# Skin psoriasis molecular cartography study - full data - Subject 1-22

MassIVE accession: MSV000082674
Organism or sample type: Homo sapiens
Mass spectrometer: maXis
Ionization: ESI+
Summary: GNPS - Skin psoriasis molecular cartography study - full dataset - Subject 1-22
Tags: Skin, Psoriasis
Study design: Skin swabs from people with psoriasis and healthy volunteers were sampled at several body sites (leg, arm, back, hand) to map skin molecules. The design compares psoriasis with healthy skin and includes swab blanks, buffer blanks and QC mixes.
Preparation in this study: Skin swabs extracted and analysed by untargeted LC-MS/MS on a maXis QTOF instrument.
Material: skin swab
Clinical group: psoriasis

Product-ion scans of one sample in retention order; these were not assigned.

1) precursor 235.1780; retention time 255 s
235.180 (999), 86.097 (164), 150.937 (65), 173.087 (65), 101.059 (43), 192.949 (37)

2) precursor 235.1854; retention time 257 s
86.095 (999), 116.002 (436), 217.097 (310), 175.115 (230), 192.937 (169), 208.993 (122)

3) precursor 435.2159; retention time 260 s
415.212 (999), 213.130 (744), 225.124 (670), 435.211 (584), 311.160 (573), 397.203 (568), 293.154 (445), 357.165 (420), 339.168 (375), 237.127 (308), 263.136 (295), 279.137 (270), 281.151 (262), 171.078 (260), 261.123 (244), 399.213 (230), 89.057 (228), 329.175 (217), 207.113 (214), 251.148 (214), 321.138 (214), 259.112 (198), 328.158 (198), 416.207 (195), 249.102 (187), 239.105 (182), 131.048 (174), 223.113 (174)

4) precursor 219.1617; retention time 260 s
201.147 (999), 214.001 (112), 101.056 (101), 202.149 (87), 145.119 (63)

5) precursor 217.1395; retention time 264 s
213.001 (999), 125.097 (819), 160.078 (692), 132.988 (538), 189.106 (461)

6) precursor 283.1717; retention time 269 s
283.169 (999), 189.124 (314), 279.005 (197), 89.060 (188), 252.086 (157), 107.048 (133)

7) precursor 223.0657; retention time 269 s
223.065 (999), 205.111 (136), 153.098 (133), 207.038 (131), 208.026 (79)

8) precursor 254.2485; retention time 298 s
254.252 (999), 109.062 (318), 214.978 (263), 250.895 (212), 137.061 (194), 233.053 (157)

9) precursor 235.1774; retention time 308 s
235.179 (999), 86.097 (167), 119.048 (89), 87.101 (60), 199.123 (59), 217.178 (50), 125.027 (46), 137.058 (45), 193.081 (44), 195.000 (30)

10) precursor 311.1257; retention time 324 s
293.253 (999), 127.148 (770), 268.267 (770), 295.218 (662), 173.132 (602), 95.084 (505), 253.179 (409), 119.050 (313)

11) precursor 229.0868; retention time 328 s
229.088 (999), 151.039 (134), 105.034 (72), 186.956 (66), 168.045 (62), 226.041 (54), 211.209 (42)

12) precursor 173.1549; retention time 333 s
173.155 (999), 117.082 (147), 89.056 (144), 103.071 (118), 133.924 (106), 113.985 (86), 149.940 (72), 152.991 (63), 155.066 (56), 132.969 (34)
